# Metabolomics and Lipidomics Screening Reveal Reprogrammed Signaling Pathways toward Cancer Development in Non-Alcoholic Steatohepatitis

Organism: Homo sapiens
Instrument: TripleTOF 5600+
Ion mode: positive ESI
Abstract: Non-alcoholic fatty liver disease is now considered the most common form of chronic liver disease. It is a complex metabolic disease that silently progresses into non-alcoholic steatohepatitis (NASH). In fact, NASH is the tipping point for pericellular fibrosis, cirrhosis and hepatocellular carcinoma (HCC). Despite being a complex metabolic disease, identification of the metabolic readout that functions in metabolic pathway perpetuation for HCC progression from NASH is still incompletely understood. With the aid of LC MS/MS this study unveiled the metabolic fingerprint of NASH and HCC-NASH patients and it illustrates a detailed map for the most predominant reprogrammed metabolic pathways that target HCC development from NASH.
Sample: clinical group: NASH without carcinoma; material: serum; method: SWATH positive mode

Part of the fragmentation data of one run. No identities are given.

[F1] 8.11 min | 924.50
-----
903.512:39.0
904.508:32.4
905.519:59.1
906.552:28.8
907.560:100.0
908.571:41.6
909.574:29.4
911.027:33.2
915.543:40.0
916.054:29.0
919.565:45.7
920.576:39.5
921.534:43.3
922.554:35.7
-----

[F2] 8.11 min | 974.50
-----
733.339:28.5
733.841:33.6
752.326:19.8
948.586:18.9
952.080:18.9
952.423:22.8
958.541:18.9
959.545:100.0
960.541:27.2
961.551:33.6
965.565:19.6
967.557:26.3
971.576:44.6
972.555:32.3
-----

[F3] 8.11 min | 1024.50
-----
1001.532:66.3
1002.562:74.7
1003.523:35.3
1005.573:62.3
1006.547:65.2
1012.558:54.9
1013.559:51.0
1014.575:51.0
1017.096:49.9
1018.615:79.3
1019.524:38.6
1020.512:100.0
1021.496:60.6
1022.528:48.1
-----

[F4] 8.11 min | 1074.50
-----
1050.119:25.4
1053.610:22.0
1054.087:28.4
1054.582:62.5
1055.614:36.7
1056.586:84.4
1057.454:25.5
1057.608:38.6
1058.615:35.9
1060.650:29.4
1061.630:29.4
1070.627:100.0
1071.615:64.7
1072.605:46.3
-----

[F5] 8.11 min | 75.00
-----
50.015:2.7
53.002:9.9
53.038:3.9
56.052:2.4
58.064:6.4
59.051:100.0
60.049:11.5
60.081:14.7
61.040:11.0
63.996:1.7
69.044:14.4
71.071:3.6
72.043:3.7
72.079:1.8
-----

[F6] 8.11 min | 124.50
-----
57.070:11.5
58.064:74.9
59.048:22.0
59.071:23.8
65.039:17.1
70.064:15.8
72.084:8.3
77.039:8.3
84.078:14.9
91.053:13.2
108.078:8.8
114.062:8.3
117.074:9.2
118.086:100.0
-----

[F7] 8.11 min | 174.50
-----
70.066:31.1
73.065:28.0
84.082:28.2
84.960:26.3
130.088:33.6
135.046:41.3
149.025:100.0
152.065:24.9
157.096:50.6
159.075:26.1
161.103:31.3
162.115:99.1
163.040:39.9
171.115:29.2
-----

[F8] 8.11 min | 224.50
-----
93.069:16.5
129.069:24.1
134.061:17.4
149.022:100.0
153.086:20.8
165.055:50.3
177.055:17.3
203.051:29.4
205.157:80.8
207.165:16.8
210.112:18.9
214.091:17.0
219.171:26.9
220.180:25.4
-----

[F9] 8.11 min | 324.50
-----
89.058:51.3
133.085:88.1
171.100:42.8
199.172:70.3
263.150:43.6
289.117:53.7
301.141:100.0
303.143:76.8
305.152:49.3
307.160:37.4
311.205:77.6
316.180:44.2
321.107:36.4
321.133:40.4
-----

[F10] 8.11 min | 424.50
-----
86.060:13.7
89.060:18.4
133.087:24.0
207.033:16.9
221.084:12.8
295.101:18.6
296.108:12.6
405.761:24.4
406.265:17.0
409.184:28.6
410.126:23.0
413.150:14.2
415.258:100.0
416.257:26.8
-----

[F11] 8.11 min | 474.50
-----
89.059:19.1
133.085:35.5
177.112:19.3
341.016:7.9
415.251:5.6
445.121:7.4
445.264:8.5
453.205:18.3
454.285:13.7
454.792:7.5
455.244:12.2
459.279:100.0
460.285:37.5
461.285:9.3
-----

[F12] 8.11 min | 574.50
-----
89.059:6.6
133.085:11.7
155.068:6.4
177.111:6.7
543.299:100.0
544.305:34.0
545.306:9.4
560.326:89.7
561.332:40.7
562.336:13.9
565.285:38.3
565.854:6.2
566.288:13.7
571.355:6.8
-----

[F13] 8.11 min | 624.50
-----
133.087:12.1
355.072:7.8
587.329:52.6
588.343:23.8
603.794:12.7
604.353:100.0
605.356:44.2
606.355:16.5
609.309:21.6
610.178:10.5
610.351:20.4
611.188:9.3
611.352:9.1
620.885:8.5
-----

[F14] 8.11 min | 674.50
-----
641.891:50.8
642.395:34.9
649.895:36.4
650.395:48.0
650.889:28.7
653.375:26.0
654.342:23.7
660.878:28.9
661.377:32.8
669.308:100.0
670.305:45.7
671.309:25.7
671.872:23.4
672.363:26.7
-----

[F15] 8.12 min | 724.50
-----
389.132:18.9
445.252:42.9
561.178:17.1
574.293:48.3
575.291:16.4
645.331:100.0
646.335:38.3
697.428:23.3
697.927:17.0
705.427:31.7
705.929:26.6
708.246:23.6
716.408:16.4
721.420:27.7
-----

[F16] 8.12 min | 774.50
-----
645.331:27.0
752.310:100.0
752.810:91.2
752.963:23.6
753.311:51.0
753.466:28.8
753.810:25.3
755.312:24.2
759.842:36.1
760.348:32.1
763.302:33.9
763.799:27.5
768.850:23.0
771.321:31.9
-----

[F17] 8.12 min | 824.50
-----
574.295:9.1
645.330:13.6
758.415:11.2
759.839:10.7
760.347:8.9
808.496:9.5
808.835:100.0
809.336:85.6
809.837:75.3
810.341:20.4
816.489:8.9
819.824:27.7
820.329:21.7
820.827:12.8
-----

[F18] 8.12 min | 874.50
-----
854.983:43.1
858.022:35.8
860.495:100.0
861.510:38.1
862.494:47.8
863.519:49.4
864.040:70.5
864.532:90.8
865.033:44.9
871.028:35.3
871.514:59.3
872.026:54.2
872.533:47.4
874.502:43.6
-----

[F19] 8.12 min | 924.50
-----
902.494:62.7
903.001:57.0
903.506:60.8
906.500:87.7
907.559:100.0
908.555:68.1
910.516:47.3
915.540:89.1
916.042:78.0
916.536:74.1
919.558:75.7
920.071:46.6
920.569:62.5
921.564:76.1
-----

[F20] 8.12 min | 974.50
-----
951.402:31.6
951.524:31.5
953.523:27.5
954.536:26.9
957.524:41.4
958.546:42.1
959.039:29.1
959.547:100.0
960.565:97.7
961.515:27.7
961.583:40.8
965.567:40.2
968.495:32.6
971.575:59.1
-----

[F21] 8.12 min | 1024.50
-----
808.842:47.3
1001.559:61.6
1002.550:45.1
1003.550:71.6
1007.556:46.1
1012.536:47.3
1013.067:33.1
1013.600:46.3
1017.615:42.0
1018.645:43.2
1019.563:54.2
1020.506:100.0
1021.495:38.7
1021.560:46.6
-----

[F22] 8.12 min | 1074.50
-----
1052.068:28.1
1053.642:30.0
1054.598:46.1
1055.548:34.2
1056.594:96.6
1057.300:32.3
1057.605:68.4
1058.605:37.2
1063.599:34.0
1065.658:36.4
1068.634:30.2
1070.627:100.0
1071.626:77.9
1072.594:42.5
-----

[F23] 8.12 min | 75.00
-----
51.024:2.1
53.001:14.6
53.040:4.0
56.052:3.8
57.055:8.7
58.033:1.9
58.065:2.6
58.995:2.4
59.050:100.0
60.048:11.2
61.035:14.3
69.046:13.4
70.066:3.9
72.079:2.2
-----

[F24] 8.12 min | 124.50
-----
55.057:13.7
58.066:64.1
59.050:41.0
59.073:20.8
65.040:17.7
70.065:12.9
72.083:11.2
73.065:26.3
91.055:14.4
109.009:15.3
118.088:100.0
119.091:12.9
121.029:19.0
122.091:16.6
-----

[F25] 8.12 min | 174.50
-----
70.066:42.8
91.057:39.3
120.083:34.6
123.116:35.8
130.083:54.4
135.047:50.4
135.104:32.4
149.025:96.8
150.032:30.6
156.076:41.4
160.101:30.7
162.113:100.0
163.043:38.5
170.097:77.5
-----

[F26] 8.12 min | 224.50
-----
91.056:20.2
93.071:29.1
129.071:21.3
141.001:29.1
149.025:100.0
159.065:28.0
165.057:31.2
203.051:17.7
205.161:94.9
210.111:23.5
217.114:25.0
219.176:38.5
220.183:35.5
222.111:24.7
-----

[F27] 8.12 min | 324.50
-----
59.061:61.6
69.071:54.0
89.060:86.5
98.985:63.3
111.116:53.9
112.897:52.8
133.086:63.8
169.091:53.4
197.929:83.6
287.158:46.6
301.141:71.7
303.126:57.3
307.237:48.0
311.212:100.0
-----

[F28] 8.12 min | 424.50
-----
89.061:27.2
133.088:37.1
207.036:22.8
221.087:24.6
295.106:33.2
405.767:32.8
406.268:18.1
407.173:30.7
409.188:29.2
410.124:26.0
411.129:15.3
415.255:100.0
416.258:25.8
417.258:15.8
-----

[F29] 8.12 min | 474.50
-----
89.060:16.9
133.085:36.8
177.112:18.0
221.085:7.2
221.134:7.0
341.018:11.0
429.088:6.8
445.118:12.0
453.210:14.1
454.286:15.6
454.790:8.6
459.279:100.0
460.284:31.2
461.289:13.4
-----

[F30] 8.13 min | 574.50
-----
89.059:5.3
133.085:12.3
155.071:7.1
177.112:6.0
543.303:100.0
544.310:34.0
545.302:9.9
560.328:89.5
561.335:37.5
562.331:16.6
565.285:38.6
565.851:5.2
566.286:12.2
571.354:7.8
-----

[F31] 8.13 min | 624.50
-----
133.086:11.0
177.113:6.2
355.071:6.7
587.328:65.6
588.330:25.9
589.332:9.5
603.795:7.6
604.355:100.0
605.358:50.1
606.361:14.9
609.311:27.5
610.186:9.2
610.336:14.8
611.350:7.6
-----

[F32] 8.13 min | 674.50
-----
641.391:23.4
641.893:63.8
642.395:61.9
642.897:25.4
649.888:42.8
650.393:59.5
652.878:22.1
653.356:44.8
655.398:20.9
660.879:25.7
669.308:100.0
670.309:34.9
672.373:19.2
672.882:20.2
-----

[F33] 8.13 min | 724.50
-----
389.134:17.7
445.251:45.8
574.297:51.1
575.296:18.2
632.304:16.6
645.332:100.0
646.335:37.7
697.433:25.1
697.935:19.8
705.431:27.9
705.925:20.9
708.241:21.7
721.423:27.1
722.421:19.3
-----

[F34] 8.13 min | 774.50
-----
645.332:28.5
752.307:100.0
752.810:83.0
753.312:47.4
755.312:22.9
759.844:34.2
760.342:24.2
760.954:24.4
761.464:22.8
763.299:32.9
763.801:22.9
770.837:25.2
771.332:33.2
771.806:22.7
-----

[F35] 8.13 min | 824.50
-----
445.253:9.3
645.335:16.0
758.420:9.4
759.853:10.4
808.498:15.6
808.837:100.0
809.337:89.0
809.835:76.9
810.340:18.7
810.518:10.9
816.492:12.6
819.829:27.1
820.327:22.7
820.828:13.9
-----

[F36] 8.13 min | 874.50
-----
855.466:54.1
858.281:52.6
860.497:74.8
861.476:52.1
862.495:64.2
863.023:52.0
863.533:70.4
864.023:100.0
864.469:57.7
864.527:90.7
865.041:57.5
865.466:55.3
872.036:61.5
872.531:69.3
-----

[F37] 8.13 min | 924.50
-----
902.514:56.4
904.548:55.7
905.504:85.4
906.545:63.9
907.556:100.0
908.552:68.2
910.487:48.5
916.538:76.7
918.559:51.9
919.566:87.3
920.066:73.9
920.545:60.4
921.556:84.1
922.557:47.9
-----

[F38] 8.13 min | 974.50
-----
950.598:23.4
951.417:22.3
951.567:24.5
954.549:29.2
957.534:40.6
959.548:100.0
960.557:55.0
961.528:45.9
964.560:25.9
969.548:29.3
971.083:30.0
971.555:45.5
972.054:21.8
972.556:23.1
-----

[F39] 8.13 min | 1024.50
-----
809.329:44.4
1000.562:44.3
1001.583:88.9
1002.561:71.7
1003.569:91.7
1004.572:42.1
1005.561:42.1
1013.561:49.8
1015.579:39.6
1016.602:51.1
1018.604:64.9
1020.522:100.0
1021.520:53.7
1022.549:36.4
-----

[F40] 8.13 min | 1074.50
-----
808.844:21.8
1054.599:35.5
1055.576:19.4
1056.588:94.1
1057.597:48.2
1058.586:36.6
1060.672:17.7
1065.578:17.7
1068.602:33.4
1069.593:27.8
1070.623:100.0
1071.622:54.5
1071.700:17.9
1072.611:51.4
-----

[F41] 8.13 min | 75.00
-----
51.023:6.6
53.002:13.4
53.040:6.7
55.054:5.1
59.051:100.0
60.051:5.9
61.038:21.8
65.037:5.1
67.051:3.6
68.054:3.2
69.044:22.2
70.064:15.4
72.041:4.9
72.081:4.9
-----

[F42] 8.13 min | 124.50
-----
58.065:55.1
59.050:18.9
59.073:16.8
65.040:12.4
70.067:7.4
72.082:7.5
73.066:12.9
77.039:7.8
84.081:7.6
114.093:9.1
117.067:11.9
118.088:100.0
119.092:19.0
121.028:13.3
-----

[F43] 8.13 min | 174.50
-----
81.073:27.5
91.055:26.1
105.068:29.3
107.052:32.1
115.055:26.6
129.063:29.6
130.083:34.7
133.064:34.3
135.044:44.8
149.023:92.5
158.099:28.9
162.114:100.0
163.040:27.7
170.109:30.7
-----

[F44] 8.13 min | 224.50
-----
69.069:18.9
91.054:25.8
93.068:24.5
111.116:19.7
149.024:99.7
159.066:18.6
161.097:21.2
165.057:26.0
177.054:19.2
177.126:18.6
188.073:22.9
205.158:100.0
219.173:24.2
220.179:36.9
-----

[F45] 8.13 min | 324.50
-----
89.060:61.7
98.982:26.7
111.117:27.5
112.893:23.8
119.085:22.5
133.085:100.0
171.102:25.2
197.926:26.1
301.144:31.0
302.133:23.1
314.136:35.7
315.173:32.9
317.115:31.7
319.139:51.8
-----

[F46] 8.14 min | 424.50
-----
86.059:18.3
89.059:21.8
133.085:35.0
185.117:25.9
207.032:28.1
221.083:17.9
295.102:24.8
391.234:18.0
405.758:25.7
409.182:30.2
410.123:44.4
414.247:15.8
415.254:100.0
416.256:36.4
-----

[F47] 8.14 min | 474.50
-----
89.059:18.9
133.085:33.8
177.112:19.6
221.137:7.1
341.019:10.3
445.119:7.5
445.267:9.7
453.212:16.3
454.281:13.5
454.788:8.5
455.250:13.4
459.280:100.0
460.285:33.6
461.286:17.4
-----

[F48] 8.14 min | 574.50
-----
89.062:6.4
133.087:12.8
155.072:8.0
177.113:6.5
543.301:100.0
544.305:37.2
545.304:10.8
560.327:93.7
561.332:40.3
562.333:14.3
565.282:49.2
565.855:8.1
566.290:14.9
571.356:7.0
-----

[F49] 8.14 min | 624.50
-----
89.060:6.6
133.086:15.3
155.071:7.8
177.112:7.5
305.161:6.6
587.326:92.2
588.331:37.0
589.331:12.2
604.351:100.0
605.357:55.6
606.358:23.0
609.310:40.3
610.330:18.2
611.337:7.7
-----

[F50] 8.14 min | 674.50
-----
641.893:33.7
642.398:26.9
649.901:24.3
650.391:35.3
650.892:22.1
653.337:28.5
655.413:21.8
660.876:31.7
661.377:23.9
669.313:100.0
670.308:32.9
671.868:22.2
672.369:32.4
672.876:22.9
-----

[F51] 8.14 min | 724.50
-----
389.132:16.3
445.255:44.8
574.293:44.4
645.334:100.0
646.333:34.2
697.434:25.7
697.930:26.0
699.443:16.1
705.424:34.4
705.933:23.1
706.423:16.4
708.247:22.3
721.423:32.7
722.426:19.1
-----

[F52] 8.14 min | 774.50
-----
645.333:31.9
752.312:100.0
752.810:80.9
752.959:27.3
753.316:39.1
753.459:33.5
755.313:26.2
759.847:45.4
760.345:35.0
761.462:24.3
763.300:38.2
763.801:25.4
770.834:31.2
771.332:38.1
-----

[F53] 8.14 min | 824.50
-----
574.292:12.2
645.331:15.8
758.406:11.0
759.835:11.5
808.489:12.9
808.833:100.0
809.334:92.0
809.834:54.7
810.335:18.8
816.486:10.9
816.994:10.3
819.826:27.5
820.326:24.7
820.825:14.6
-----

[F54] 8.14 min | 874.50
-----
850.492:30.1
851.465:24.2
858.491:26.2
860.488:49.4
862.489:27.9
863.024:41.1
863.496:92.8
864.025:66.1
864.515:100.0
865.030:41.7
865.529:34.4
872.026:65.2
872.526:71.8
874.498:31.3
-----

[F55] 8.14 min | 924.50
-----
902.021:84.5
902.505:96.5
903.024:82.0
903.522:87.0
906.542:64.1
907.569:70.2
908.548:81.1
915.542:68.0
916.040:75.3
916.536:92.3
919.567:100.0
920.065:76.7
920.552:87.7
922.541:74.5
-----

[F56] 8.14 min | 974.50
-----
951.562:22.0
952.533:22.5
953.555:36.8
957.554:31.5
958.061:26.6
958.551:32.0
959.554:100.0
960.566:46.3
961.533:42.3
965.533:26.6
969.552:21.7
970.548:29.7
971.547:31.7
972.570:26.7
-----

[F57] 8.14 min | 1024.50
-----
1001.555:76.1
1003.567:72.4
1004.083:32.8
1005.585:61.0
1006.537:33.1
1007.490:38.0
1011.103:38.3
1013.576:57.6
1016.524:33.2
1018.637:100.0
1019.577:52.4
1020.543:75.7
1021.538:35.9
1024.514:30.8
-----

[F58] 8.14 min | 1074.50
-----
1052.639:19.1
1053.523:17.9
1054.083:19.7
1054.612:55.5
1055.616:33.5
1056.521:17.3
1056.600:64.9
1057.092:17.3
1057.598:27.8
1063.599:18.6
1068.277:17.4
1070.637:100.0
1071.635:44.4
1072.620:22.8
-----

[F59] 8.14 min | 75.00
-----
51.022:1.3
53.001:16.4
53.040:2.9
55.056:2.0
56.050:1.6
58.065:2.1
59.050:100.0
60.045:14.8
60.080:2.7
61.035:22.8
69.045:26.5
70.067:2.9
72.078:5.6
73.065:4.5
-----

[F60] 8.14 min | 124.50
-----
55.054:10.6
58.064:64.2
59.048:37.9
59.072:22.3
61.032:10.7
65.038:17.1
70.065:19.7
72.080:11.2
73.065:25.0
84.080:15.3
91.052:13.5
118.086:100.0
121.027:19.3
122.095:10.8
-----

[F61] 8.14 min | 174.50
-----
59.048:27.0
70.064:24.4
84.080:28.5
84.958:25.5
118.078:23.9
121.029:27.9
135.044:55.7
135.095:37.8
149.023:70.3
158.098:26.3
161.093:26.5
162.113:100.0
163.040:41.5
163.123:28.0
-----

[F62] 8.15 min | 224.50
-----
93.070:27.1
149.023:100.0
150.029:16.0
159.064:32.6
165.056:34.1
177.055:17.4
177.131:17.8
203.054:20.0
205.160:76.4
207.163:18.8
209.109:17.5
210.119:18.4
220.182:21.9
222.114:27.1
-----

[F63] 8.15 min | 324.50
-----
89.061:84.2
112.896:31.4
133.088:100.0
177.116:37.9
217.110:27.2
283.179:27.5
294.171:55.4
301.141:28.3
305.158:32.4
308.143:26.6
311.210:44.2
319.130:35.9
320.142:29.3
321.137:26.4
-----

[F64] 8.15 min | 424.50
-----
86.059:23.8
89.058:24.7
133.087:29.5
177.116:21.0
207.032:24.0
221.086:35.4
297.110:15.4
405.764:31.0
406.274:16.8
409.182:40.2
411.215:21.8
415.252:100.0
416.258:23.3
421.140:15.3
-----

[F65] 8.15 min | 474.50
-----
89.060:15.7
133.087:37.0
177.114:17.8
221.140:6.9
341.020:14.2
429.088:7.3
445.120:15.2
447.118:6.9
453.209:12.2
454.285:12.4
455.247:9.3
459.283:100.0
460.287:30.6
461.291:13.7
-----

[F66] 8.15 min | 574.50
-----
133.087:13.4
155.072:6.1
543.303:100.0
544.306:31.0
545.306:10.9
560.329:89.1
561.335:43.9
562.338:13.7
564.348:6.6
565.286:52.1
565.857:6.5
566.292:15.3
571.352:8.9
572.363:6.2
-----

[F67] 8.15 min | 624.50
-----
89.061:7.6
133.087:17.6
155.071:8.4
177.113:9.5
305.162:6.5
587.330:100.0
588.337:88.2
589.336:12.8
604.356:79.9
605.362:51.9
606.366:17.3
609.314:52.4
610.321:19.1
611.325:7.8
-----

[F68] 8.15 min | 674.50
-----
641.895:42.5
642.399:46.8
649.891:42.0
650.397:45.4
650.894:22.0
652.875:30.9
653.361:47.5
655.412:29.5
660.876:42.5
661.378:29.3
669.310:100.0
670.314:35.0
672.366:31.8
672.881:28.1
-----

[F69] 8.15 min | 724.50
-----
445.257:44.2
574.301:50.6
645.337:100.0
646.342:40.4
697.436:41.4
697.935:28.7
698.434:23.2
699.440:28.5
700.441:24.3
705.434:44.5
705.932:34.4
716.414:21.6
721.427:44.0
722.433:23.2
-----

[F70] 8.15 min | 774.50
-----
645.334:34.5
752.316:100.0
752.816:97.5
752.967:52.1
753.314:54.6
753.471:42.6
753.969:29.4
755.316:30.5
759.850:43.2
760.353:39.9
760.965:36.5
761.462:38.4
770.840:32.3
771.338:37.7
-----

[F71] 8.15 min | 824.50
-----
445.256:11.1
645.331:19.2
758.423:12.3
808.497:15.1
808.839:100.0
809.339:99.5
809.841:55.2
810.345:22.1
810.515:13.3
816.494:14.9
819.451:13.2
819.829:32.1
820.329:25.6
820.829:15.6
-----

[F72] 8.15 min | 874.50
-----
854.477:47.1
854.967:43.5
855.472:54.5
859.509:42.4
860.007:45.2
860.501:53.2
863.520:43.2
864.030:100.0
864.526:72.1
865.032:58.9
869.496:44.0
871.511:73.8
872.027:69.6
872.534:81.8
-----

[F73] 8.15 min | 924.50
-----
902.031:48.8
902.514:58.4
903.009:43.3
903.524:46.7
904.021:39.2
905.500:41.3
907.578:60.7
915.044:42.2
915.541:59.4
916.044:43.6
919.562:100.0
920.557:52.1
921.559:45.8
922.530:43.1
-----

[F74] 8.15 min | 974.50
-----
952.445:17.1
957.548:23.1
959.547:100.0
960.560:49.0
961.516:15.0
961.572:29.1
962.536:20.9
963.568:18.5
965.548:15.0
967.527:19.6
969.558:17.4
971.567:27.3
972.078:22.3
972.552:14.6
-----

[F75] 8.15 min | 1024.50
-----
1001.550:85.5
1002.127:50.9
1002.573:56.3
1003.565:54.7
1003.611:52.9
1007.169:44.2
1013.575:94.7
1014.587:55.0
1015.499:41.3
1015.604:49.8
1016.590:48.2
1018.624:55.2
1020.526:65.5
1021.564:100.0
-----

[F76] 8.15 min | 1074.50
-----
1054.604:50.6
1055.607:32.0
1056.589:100.0
1057.585:25.0
1058.068:20.6
1058.339:21.2
1058.602:26.3
1059.682:18.6
1060.635:20.0
1064.611:22.2
1065.608:17.8
1070.631:94.9
1071.640:48.8
1072.632:19.5
-----

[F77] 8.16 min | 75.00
-----
51.022:5.7
53.001:4.4
53.040:4.1
55.054:4.5
58.066:2.2
59.051:100.0
60.045:5.5
60.082:6.2
61.040:23.3
65.039:2.2
69.044:14.4
70.063:3.9
72.045:3.1
72.084:2.4
-----

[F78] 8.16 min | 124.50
-----
58.065:88.4
59.049:41.0
59.072:14.7
65.039:30.3
70.064:15.9
72.081:16.8
73.064:21.3
77.039:11.6
84.081:12.7
91.056:17.1
114.066:13.3
116.058:16.0
118.085:100.0
121.027:20.1
-----

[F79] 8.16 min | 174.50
-----
70.066:39.9
73.066:26.5
86.098:28.5
118.081:33.5
132.108:27.1
135.046:45.4
143.117:28.9
149.026:100.0
152.071:25.9
159.095:35.8
162.113:92.6
163.041:54.6
165.053:31.8
170.097:33.2
-----

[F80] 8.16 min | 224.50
-----
91.053:23.6
93.068:35.3
111.116:21.9
121.065:22.1
141.002:20.1
149.024:100.0
158.030:21.8
159.068:37.7
165.056:33.9
177.055:21.0
188.064:23.2
205.161:73.5
206.165:21.6
220.184:25.2
-----

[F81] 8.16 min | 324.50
-----
87.046:37.6
89.060:100.0
112.893:22.7
133.086:84.5
177.111:52.2
197.929:34.1
221.141:27.4
294.164:42.6
298.690:25.9
301.137:33.0
305.159:35.4
311.206:46.9
316.183:24.6
317.108:25.7
-----

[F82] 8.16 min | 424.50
-----
133.084:36.8
207.034:21.6
221.085:26.3
385.159:21.4
391.222:28.5
397.248:24.5
405.761:36.7
406.262:30.8
409.186:53.8
410.123:21.8
411.228:21.2
415.255:100.0
416.253:36.2
419.239:20.8
-----

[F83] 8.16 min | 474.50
-----
89.060:17.4
133.087:34.2
147.066:7.9
177.113:19.5
221.086:7.0
341.021:20.6
429.094:15.0
445.124:17.4
446.126:12.3
453.220:17.4
454.289:12.8
459.283:100.0
460.287:34.0
461.293:12.8
-----

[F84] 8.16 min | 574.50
-----
133.088:11.7
155.071:6.7
543.305:100.0
544.308:32.0
545.308:10.2
560.331:93.0
561.337:35.2
562.333:12.3
565.288:28.4
565.352:8.8
565.862:7.6
566.296:11.1
571.356:7.7
572.352:6.9
-----

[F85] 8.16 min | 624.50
-----
89.060:6.4
133.087:17.7
155.072:8.4
177.113:9.0
305.161:5.9
543.302:6.5
587.329:100.0
588.336:73.9
589.339:12.6
604.354:79.9
605.361:51.8
606.361:20.1
609.313:53.8
610.323:18.0
-----

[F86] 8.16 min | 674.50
-----
641.893:54.3
642.393:46.1
642.898:25.8
649.892:36.6
650.393:58.1
650.895:27.2
653.355:50.0
655.401:33.9
660.878:36.8
661.382:33.7
669.311:100.0
670.317:32.9
671.873:31.5
672.872:26.0
-----

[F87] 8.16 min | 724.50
-----
445.255:44.8
574.294:47.6
645.335:100.0
646.337:39.0
697.428:41.5
697.928:36.6
698.429:24.5
699.439:25.9
700.445:29.8
705.427:56.4
705.928:39.6
706.424:28.6
721.425:57.6
722.426:36.2
-----

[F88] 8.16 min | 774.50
-----
645.337:30.4
752.316:100.0
752.816:86.2
752.970:46.1
753.317:35.8
753.471:50.4
755.326:30.3
759.852:45.7
760.351:38.5
760.963:36.6
761.467:36.6
763.309:32.2
763.811:33.7
771.335:42.2
-----

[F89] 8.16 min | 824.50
-----
645.333:16.5
808.504:14.5
808.839:99.7
809.005:12.6
809.340:100.0
809.492:12.9
809.841:63.9
810.339:17.9
810.506:14.9
816.495:17.3
819.439:16.3
819.826:33.2
820.331:25.2
820.828:11.9
-----

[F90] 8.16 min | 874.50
-----
851.438:29.8
852.462:31.1
854.485:39.1
858.478:29.0
860.497:28.2
863.528:31.3
864.028:59.3
864.514:100.0
865.026:33.9
871.023:33.4
871.523:32.6
872.020:39.9
872.524:46.1
874.512:28.4
-----

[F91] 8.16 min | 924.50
-----
901.996:44.8
902.503:62.7
903.014:56.2
903.504:55.4
905.520:54.9
911.002:42.8
914.544:42.1
915.539:43.0
916.534:43.6
919.564:88.6
920.066:44.4
920.557:56.0
921.560:100.0
922.550:72.2
-----
